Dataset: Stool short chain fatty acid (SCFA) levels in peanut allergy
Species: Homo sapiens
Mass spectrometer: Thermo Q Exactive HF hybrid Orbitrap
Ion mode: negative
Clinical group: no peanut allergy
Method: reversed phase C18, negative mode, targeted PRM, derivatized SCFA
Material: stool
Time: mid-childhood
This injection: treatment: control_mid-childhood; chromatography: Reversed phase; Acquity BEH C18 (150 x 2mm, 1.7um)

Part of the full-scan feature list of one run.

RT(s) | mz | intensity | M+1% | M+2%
241 | 163.0393 | 1.5e4 | - | -
241 | 156.9867 | 1.5e4 | - | -
241 | 220.0726 | 2.3e4 | - | -
241 | 206.0568 | 1.5e4 | - | -
242 | 283.0858 | 3.0e4 | - | -
242 | 472.8337 | 3.0e4 | - | -
242 | 188.9486 | 2.7e4 | - | -
242 | 326.8303 | 1.9e4 | - | -
242 | 349.8673 | 1.7e4 | - | -
242 | 335.8620 | 1.3e4 | - | -
243 | 348.8123 | 2.9e4 | - | -
243 | 320.8911 | 2.9e4 | - | -
243 | 325.8442 | 2.9e4 | - | -
243 | 224.8610 | 2.9e4 | - | -
243 | 259.8560 | 2.8e4 | - | -
243 | 308.8902 | 2.7e4 | - | -
243 | 386.8415 | 2.6e4 | - | -
243 | 319.8097 | 2.4e4 | - | -
243 | 233.8559 | 2.4e4 | - | -
243 | 365.8147 | 2.3e4 | - | -
243 | 388.8420 | 2.3e4 | - | -
243 | 171.9310 | 2.1e4 | - | -
243 | 388.8005 | 2.1e4 | - | -
243 | 385.8336 | 2.0e4 | - | -
243 | 249.9419 | 1.8e4 | - | -
243 | 408.8237 | 1.7e4 | - | -
243 | 417.8551 | 1.7e4 | - | -
243 | 357.8389 | 1.5e4 | - | -
243 | 253.9036 | 1.4e4 | - | -
243 | 334.8613 | 1.3e4 | - | -
243 | 279.8613 | 1.2e4 | - | -
243 | 244.1542 | 1.2e4 | - | -
243 | 230.9088 | 1.1e4 | - | -
244 | 153.8676 | 3.1e4 | - | -
244 | 262.8512 | 3.0e4 | - | -
244 | 220.8489 | 3.0e4 | - | -
244 | 305.8608 | 2.9e4 | - | -
244 | 314.8742 | 2.9e4 | - | -
244 | 266.8547 | 2.4e4 | - | -
244 | 219.9498 | 2.4e4 | - | -
244 | 189.8505 | 2.4e4 | - | -
244 | 161.9128 | 2.3e4 | - | -
244 | 378.7787 | 2.2e4 | - | -
244 | 208.8244 | 2.1e4 | - | -
244 | 258.8568 | 2.1e4 | - | -
244 | 286.8413 | 2.0e4 | - | -
244 | 204.9365 | 1.8e4 | - | -
244 | 354.8291 | 1.8e4 | - | -
244 | 186.8921 | 1.7e4 | - | -
244 | 453.8213 | 1.5e4 | - | -
244 | 211.9141 | 2.6e4 | - | -
244 | 474.8342 | 2.1e4 | - | -
244 | 195.9241 | 2.1e4 | - | -
244 | 200.8897 | 1.9e4 | - | -
244 | 322.8634 | 1.1e4 | - | -
244 | 209.9349 | 3.2e4 | - | -
244 | 323.8728 | 3.0e4 | - | -
244 | 263.8894 | 2.9e4 | - | -
244 | 237.8878 | 2.9e4 | - | -
244 | 179.9021 | 2.5e4 | - | -
244 | 387.8342 | 2.1e4 | - | -
244 | 268.8684 | 2.0e4 | - | -
244 | 242.8746 | 1.8e4 | - | -
244 | 235.9088 | 1.5e4 | - | -
244 | 458.8620 | 1.5e4 | - | -
244 | 359.8399 | 1.3e4 | - | -
244 | 324.8464 | 1.3e4 | - | -
244 | 279.9020 | 1.2e4 | - | -
244 | 218.9631 | 1.1e4 | - | -
245 | 306.8593 | 3.1e4 | - | -
245 | 264.9094 | 2.9e4 | - | -
245 | 266.8729 | 2.7e4 | - | -
245 | 150.9335 | 2.2e4 | - | -
245 | 410.8427 | 2.1e4 | - | -
245 | 367.8153 | 2.0e4 | - | -
245 | 321.9426 | 2.0e4 | - | -
245 | 408.8479 | 1.8e4 | - | -
245 | 397.8262 | 1.7e4 | - | -
245 | 314.8507 | 1.7e4 | - | -
245 | 304.9176 | 1.5e4 | - | -
245 | 274.8590 | 1.5e4 | - | -
245 | 159.8859 | 1.4e4 | - | -
245 | 437.8305 | 1.3e4 | - | -
245 | 276.9222 | 1.2e4 | - | -
245 | 166.9425 | 1.2e4 | - | -
245 | 236.8574 | 1.2e4 | - | -
245 | 184.8966 | 2.5e4 | - | -
245 | 153.9323 | 1.8e4 | - | -
245 | 271.9244 | 1.5e4 | - | -
245 | 345.8940 | 1.5e4 | - | -
245 | 301.8239 | 1.5e4 | - | -
245 | 188.8559 | 1.2e4 | - | -
245 | 324.8824 | 3.2e4 | - | -
245 | 366.8699 | 2.9e4 | - | -
245 | 357.8576 | 2.3e4 | - | -
245 | 423.8498 | 2.1e4 | - | -
245 | 346.8675 | 1.9e4 | - | -
245 | 447.8271 | 1.6e4 | - | -
245 | 261.9143 | 1.4e4 | - | -
245 | 171.8311 | 1.3e4 | - | -
245 | 161.9249 | 1.3e4 | - | -
245 | 248.9219 | 1.2e4 | - | -
245 | 258.0652 | 1.2e4 | - | -
245 | 349.9017 | 1.1e4 | - | -
245 | 232.7638 | 1.1e4 | - | -
245 | 177.9402 | 1.1e4 | - | -
245 | 439.8146 | 1.0e4 | - | -
246 | 277.9066 | 3.3e4 | - | -
246 | 283.9134 | 3.0e4 | - | -
246 | 379.8395 | 2.8e4 | - | -
246 | 177.8440 | 2.8e4 | - | -
246 | 252.8832 | 2.5e4 | - | -
246 | 249.0629 | 2.4e4 | - | -
246 | 279.9547 | 2.4e4 | - | -
246 | 223.9019 | 2.2e4 | - | -
246 | 266.8823 | 2.1e4 | - | -
246 | 320.8711 | 1.9e4 | - | -
246 | 418.8461 | 1.4e4 | - | -
246 | 363.8760 | 1.4e4 | - | -
246 | 374.8468 | 1.4e4 | - | -
246 | 405.8765 | 1.4e4 | - | -
246 | 334.8699 | 1.2e4 | - | -
246 | 207.0506 | 1.2e4 | - | -
246 | 369.8115 | 1.1e4 | - | -
246 | 390.8746 | 3.2e4 | - | -
246 | 299.8279 | 3.2e4 | - | -
246 | 297.9008 | 3.2e4 | - | -
246 | 159.8592 | 3.0e4 | - | -
246 | 321.9037 | 2.3e4 | - | -
246 | 383.8515 | 1.8e4 | - | -
246 | 386.8624 | 1.3e4 | - | -
246 | 235.9623 | 1.3e4 | - | -
246 | 455.8216 | 1.3e4 | - | -
246 | 172.8705 | 1.3e4 | - | -
246 | 213.8968 | 1.2e4 | - | -
246 | 214.8921 | 1.1e4 | - | -
246 | 420.8597 | 2.6e4 | - | -
246 | 337.8891 | 2.3e4 | - | -
246 | 291.8651 | 2.3e4 | - | -
246 | 244.9003 | 2.2e4 | - | -
246 | 392.8700 | 1.9e4 | - | -
246 | 259.8162 | 1.8e4 | - | -
246 | 492.8059 | 1.5e4 | - | -
246 | 195.9065 | 1.5e4 | - | -
246 | 183.9125 | 1.3e4 | - | -
246 | 451.8084 | 1.3e4 | - | -
246 | 237.9243 | 1.2e4 | - | -
246 | 447.8141 | 1.1e4 | - | -
247 | 325.8624 | 1.7e4 | - | -
247 | 231.8535 | 1.7e4 | - | -
247 | 398.8868 | 2.3e4 | - | -
247 | 464.8787 | 1.4e4 | - | -
247 | 305.8852 | 1.2e4 | - | -
247 | 282.8800 | 9.7e3 | - | -
247 | 427.8585 | 2.2e4 | - | -
247 | 213.8871 | 2.1e4 | - | -
247 | 388.8914 | 2.0e4 | - | -
247 | 278.8533 | 1.9e4 | - | -
247 | 254.8801 | 1.4e4 | - | -
247 | 188.8654 | 1.1e4 | - | -
247 | 410.8126 | 2.3e4 | - | -
247 | 300.9192 | 1.9e4 | - | -
247 | 323.9005 | 1.9e4 | - | -
247 | 207.9840 | 1.6e4 | - | -
247 | 182.9767 | 1.1e4 | - | -
247 | 327.8597 | 9.3e3 | - | -
248 | 339.9118 | 2.4e4 | - | -
248 | 225.9153 | 2.2e4 | - | -
248 | 426.8072 | 1.6e4 | - | -
248 | 273.9234 | 1.5e4 | - | -
248 | 191.8672 | 1.2e4 | - | -
248 | 319.8887 | 8.9e3 | - | -
248 | 188.8870 | 1.6e4 | - | -
248 | 194.9265 | 1.2e4 | - | -
248 | 272.0809 | 9.9e3 | - | -
248 | 172.9289 | 9.5e3 | - | -
248 | 235.8608 | 2.3e4 | - | -
249 | 359.8526 | 1.6e4 | - | -
249 | 219.8451 | 1.4e4 | - | -
249 | 287.9162 | 1.4e4 | - | -
249 | 358.8103 | 1.3e4 | - | -
249 | 346.8019 | 1.1e4 | - | -
249 | 291.8747 | 2.5e4 | - | -
249 | 216.9282 | 2.1e4 | - | -
249 | 299.9908 | 2.0e4 | - | -
249 | 181.9312 | 1.7e4 | - | -
249 | 333.8979 | 1.5e4 | - | -
249 | 344.8221 | 1.3e4 | - | -
249 | 266.9095 | 9.8e3 | - | -
249 | 315.8639 | 2.8e4 | - | -
249 | 163.9405 | 2.5e4 | - | -
249 | 170.8324 | 1.8e4 | - | -
249 | 164.0345 | 1.3e4 | - | -
249 | 295.9053 | 1.3e4 | - | -
249 | 482.8120 | 1.1e4 | - | -
249 | 298.9413 | 1.1e4 | - | -
249 | 353.8562 | 9.9e3 | - | -
249 | 204.8923 | 1.4e4 | - | -
249 | 386.8625 | 1.3e4 | - | -
249 | 264.9139 | 1.0e4 | - | -
